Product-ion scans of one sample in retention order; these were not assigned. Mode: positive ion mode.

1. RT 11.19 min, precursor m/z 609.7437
135.006=28
162.138=18
200.956=43
226.949=31
245.223=16
263.235=14
270.976=100
279.229=17
281.250=13
336.929=15
389.257=17
390.261=18
560.469=15
609.742=13

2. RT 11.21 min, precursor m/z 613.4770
123.046=4
125.101=3
135.006=22
137.065=3
139.078=3
148.127=3
195.098=4
235.132=4
237.109=4
270.983=5
358.024=3
371.220=3
545.442=3
613.478=100

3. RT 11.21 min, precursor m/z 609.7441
135.005=42
193.167=19
200.953=66
226.954=41
251.124=16
270.977=100
271.977=22
279.229=27
336.930=37
339.180=16
390.245=15
481.245=18
505.333=20
563.372=20

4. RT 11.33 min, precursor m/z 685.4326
137.089=7
157.108=7
161.021=7
163.073=7
169.086=7
191.069=7
222.121=8
226.953=13
254.142=7
269.135=7
293.131=11
311.142=14
385.218=6
685.436=100

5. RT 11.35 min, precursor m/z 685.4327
115.081=8
157.126=7
163.009=8
166.090=6
173.019=8
237.111=7
251.130=8
270.981=7
275.038=6
301.035=8
343.217=7
364.209=7
449.263=7
685.442=100

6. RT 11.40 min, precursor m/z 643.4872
176.113=7
193.089=11
202.993=13
209.084=7
211.095=8
232.914=8
251.091=7
253.104=8
337.173=10
640.367=8
640.510=13
641.501=12
641.576=7
643.489=100

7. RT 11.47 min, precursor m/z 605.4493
135.003=12
167.147=6
200.951=8
207.139=11
219.135=13
249.113=7
251.120=7
256.914=7
307.160=6
325.208=14
354.116=8
372.212=6
546.341=7
605.449=100

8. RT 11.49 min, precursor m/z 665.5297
135.005=6
197.027=7
226.080=7
226.941=8
303.159=6
311.296=21
321.144=7
325.237=9
326.243=7
345.125=7
351.218=7
451.229=7
663.466=7
665.532=100

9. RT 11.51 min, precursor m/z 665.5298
135.007=6
136.054=3
137.058=5
158.965=6
226.954=4
293.168=4
311.289=15
312.291=5
325.236=8
326.250=4
335.240=3
353.260=3
495.264=4
665.530=100

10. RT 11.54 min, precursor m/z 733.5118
90.980=7
135.005=12
178.111=7
186.120=7
193.086=10
226.948=16
245.227=8
257.143=8
270.975=22
295.147=7
563.387=9
665.529=100
666.539=42
667.546=12

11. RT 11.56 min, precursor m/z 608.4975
135.005=16
181.074=7
191.072=5
200.953=8
209.081=6
226.951=8
237.111=6
270.979=20
293.182=6
301.209=5
328.262=17
379.181=5
605.280=6
608.497=100

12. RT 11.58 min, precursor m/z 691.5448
135.007=5
226.953=10
275.157=4
277.179=6
285.163=4
311.255=5
352.894=7
353.265=5
361.276=9
362.279=4
422.252=5
547.223=4
689.438=4
691.551=100

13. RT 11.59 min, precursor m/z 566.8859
135.005=5
158.967=17
193.081=7
217.119=5
226.955=100
293.164=7
294.937=7
295.140=5
298.022=5
319.210=5
362.921=11
430.910=5
499.363=17
564.615=5

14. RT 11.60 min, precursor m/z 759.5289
101.101=5
123.044=9
146.120=8
179.106=7
226.955=12
270.974=7
282.914=6
352.893=8
387.240=6
691.548=100
692.554=32
693.524=6
693.573=15
757.648=6

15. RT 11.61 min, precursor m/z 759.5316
161.117=5
184.080=7
203.157=6
223.096=5
226.948=13
251.167=5
270.974=5
311.147=6
357.053=5
361.268=6
413.209=6
691.545=100
692.543=47
693.550=12

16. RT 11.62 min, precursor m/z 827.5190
89.065=7
90.983=7
158.963=8
219.024=7
226.953=8
251.082=6
285.017=7
311.146=10
342.735=7
691.485=9
691.544=100
692.550=43
693.550=21
693.591=9

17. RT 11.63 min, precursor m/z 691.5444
115.041=2
135.004=1
158.968=1
163.076=1
213.118=1
226.948=2
233.117=1
237.119=1
289.210=1
293.137=1
353.265=7
361.273=3
485.004=1
691.546=100

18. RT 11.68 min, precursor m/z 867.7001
162.049=6
226.959=9
273.138=6
294.946=6
322.138=6
337.163=7
351.221=6
362.923=6
400.243=6
583.509=7
665.528=7
735.532=17
865.670=7
867.708=100

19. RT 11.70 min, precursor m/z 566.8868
158.967=16
162.046=5
162.997=6
209.076=6
226.954=100
227.953=6
282.278=6
311.139=5
362.932=11
364.980=5
430.911=6
499.369=8
564.605=11
565.326=5

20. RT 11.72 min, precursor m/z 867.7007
109.078=5
111.124=5
177.121=7
226.951=9
243.027=5
331.721=6
338.967=5
422.252=5
425.217=6
474.929=6
569.458=4
865.645=5
865.697=5
867.697=100

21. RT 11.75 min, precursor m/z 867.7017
99.086=9
137.056=6
193.080=6
226.953=7
362.932=6
391.236=5
409.212=6
430.914=7
569.440=6
584.480=7
735.526=9
736.537=7
864.641=7
867.702=100

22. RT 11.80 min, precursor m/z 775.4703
159.134=6
176.068=6
209.077=5
226.952=11
237.104=6
237.157=5
241.138=7
285.137=5
304.225=6
359.250=8
362.914=6
639.491=100
640.495=31
641.501=12

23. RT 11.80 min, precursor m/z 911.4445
158.964=16
226.951=100
294.941=14

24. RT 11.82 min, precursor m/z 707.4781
177.115=4
226.947=4
303.221=4
337.264=8
379.127=5
639.411=7
639.494=100
640.495=42
641.497=16

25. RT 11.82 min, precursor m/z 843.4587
90.981=19
132.108=5
147.108=5
158.967=100
191.120=5
195.140=5
196.137=5
226.951=100
249.082=5
253.213=5
298.027=5
506.291=5
639.484=9
770.489=5

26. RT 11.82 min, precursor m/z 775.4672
163.001=4
177.118=6
179.068=5
226.965=7
307.151=5
337.263=4
375.218=4
475.336=5
639.493=100
640.496=35
641.502=12

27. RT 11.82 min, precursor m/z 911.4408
158.966=11
226.952=100
294.936=14

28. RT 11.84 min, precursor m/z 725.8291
117.093=13
158.130=11
186.120=23
221.147=10
233.172=12
302.209=13
315.005=11
351.224=15
458.802=10
685.361=11
685.435=100
686.440=37
687.440=10
725.823=13

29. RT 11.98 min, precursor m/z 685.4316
685.431=100

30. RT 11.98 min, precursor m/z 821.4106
131.096=6
171.106=4
193.135=5
198.979=4
213.103=4
226.933=6
227.121=5
312.037=5
313.205=4
347.174=4
685.279=5
685.430=100
686.434=54
687.449=13

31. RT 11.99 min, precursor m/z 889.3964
135.001=9
158.966=46
169.074=6
193.131=7
226.221=7
226.917=7
226.950=100
227.956=12
229.144=11
244.163=8
299.116=7
311.990=6
410.190=7
685.447=10

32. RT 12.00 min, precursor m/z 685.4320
685.432=100

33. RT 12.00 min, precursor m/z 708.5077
176.068=7
439.212=7
495.265=52
496.268=19
497.271=7
551.326=87
552.327=38
553.335=5
607.390=100
608.387=26
609.400=8
663.451=77
664.464=36
665.476=8

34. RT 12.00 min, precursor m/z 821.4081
133.088=7
186.125=5
191.135=5
199.095=6
226.949=11
237.154=6
251.120=8
305.244=5
447.278=6
478.984=6
685.429=100
686.436=42
687.434=8
754.476=6

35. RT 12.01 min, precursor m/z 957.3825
158.966=12
226.951=67
291.122=10
292.026=7
293.133=38
293.172=11
294.131=7
294.938=16
295.119=26
295.150=100
296.149=9
296.939=6
297.141=16
685.427=12

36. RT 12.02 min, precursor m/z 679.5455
135.002=16
226.953=16
270.978=12
339.245=12
439.198=9
495.260=46
496.267=36
551.325=94
552.329=40
607.386=77
608.397=29
663.456=37
664.460=18
679.545=100

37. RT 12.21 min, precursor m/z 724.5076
270.976=5
685.432=100
686.435=31
687.433=10

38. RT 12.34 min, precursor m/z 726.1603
226.950=4
467.808=5
685.318=4
685.429=100
686.436=49
687.435=15

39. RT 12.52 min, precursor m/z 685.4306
123.047=8
135.002=4
137.058=5
179.069=4
197.080=4
226.951=4
253.102=5
307.145=4
309.161=3
349.229=4
351.189=3
419.257=4
497.258=4
685.435=100

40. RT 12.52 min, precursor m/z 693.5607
195.100=4
226.954=7
291.143=4
293.140=4
295.158=4
309.133=4
325.203=4
351.180=6
353.187=4
353.267=12
354.267=4
395.181=4
691.428=4
693.559=100

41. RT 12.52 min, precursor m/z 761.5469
135.005=15
191.129=6
220.146=8
226.948=26
237.103=9
253.101=7
261.071=8
369.178=12
420.903=7
491.249=8
497.241=6
693.562=100
694.564=34
695.556=12

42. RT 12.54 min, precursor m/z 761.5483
129.097=4
135.007=5
226.948=8
267.118=4
354.192=4
693.558=100
694.561=47
695.563=11

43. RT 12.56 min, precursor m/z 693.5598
135.007=3
209.073=1
226.948=3
229.018=1
239.094=1
323.133=1
353.263=13
363.286=2
379.266=2
405.818=1
547.279=1
625.285=1
691.476=3
693.559=100

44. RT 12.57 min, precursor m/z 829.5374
133.073=6
145.123=7
157.085=5
175.037=5
197.071=5
198.957=6
265.141=6
265.185=5
317.219=6
693.494=15
693.557=100
694.505=13
694.564=47
695.571=23

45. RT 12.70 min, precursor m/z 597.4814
90.982=7
135.004=10
138.069=5
159.118=5
195.100=7
196.074=7
237.115=7
239.125=5
251.128=6
295.151=7
309.137=5
311.148=6
341.162=5
597.481=100

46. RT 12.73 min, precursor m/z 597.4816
137.051=2
158.967=2
165.053=3
177.087=6
191.032=3
207.095=2
280.991=2
309.158=3
325.155=3
345.164=2
351.174=2
501.366=2
543.404=2
597.483=100

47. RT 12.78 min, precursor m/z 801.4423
90.982=14
135.005=8
158.966=84
168.060=7
175.133=6
193.082=11
226.949=100
230.151=7
258.932=6
309.133=7
311.119=6
403.196=7
447.315=10
737.541=8

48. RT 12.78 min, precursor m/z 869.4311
158.969=15
177.113=5
191.137=7
226.951=100
227.963=6
294.945=9
295.147=7
297.069=5
409.245=5
597.481=14
598.490=6
737.544=7
811.704=5
867.707=5

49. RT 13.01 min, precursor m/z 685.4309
161.024=7
168.077=6
181.080=10
196.070=6
223.086=8
226.950=12
239.129=5
273.116=5
293.130=8
323.142=7
379.919=6
465.286=6
683.645=8
685.436=100

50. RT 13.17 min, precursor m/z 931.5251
147.099=6
213.110=7
250.119=8
267.165=7
286.989=100
287.991=8
594.891=6
675.747=7
700.749=6
709.451=6
762.736=7
780.891=6
831.756=6
931.528=68

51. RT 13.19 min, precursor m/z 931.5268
148.104=5
230.141=6
286.991=94
304.994=8
306.003=6
449.225=5
483.250=5
571.511=5
679.414=5
679.541=7
740.894=5
823.570=5
929.502=7
931.529=100

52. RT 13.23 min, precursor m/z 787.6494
101.065=8
184.075=100
200.954=9
213.108=8
226.951=11
253.147=10
260.149=7
362.898=11
386.898=8
582.867=9
605.550=23
678.255=9
784.506=10
787.650=7

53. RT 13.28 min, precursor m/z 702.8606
158.967=18
226.951=100
294.938=5
362.926=15
430.911=8

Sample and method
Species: Mus musculus
Acquired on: maXis 4G
Time: time point 1
Treatment: glycocholic acid gavage
Material: feces
Extract: methanol-water (7:3)
Data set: Bile acids gavage experiment
Repository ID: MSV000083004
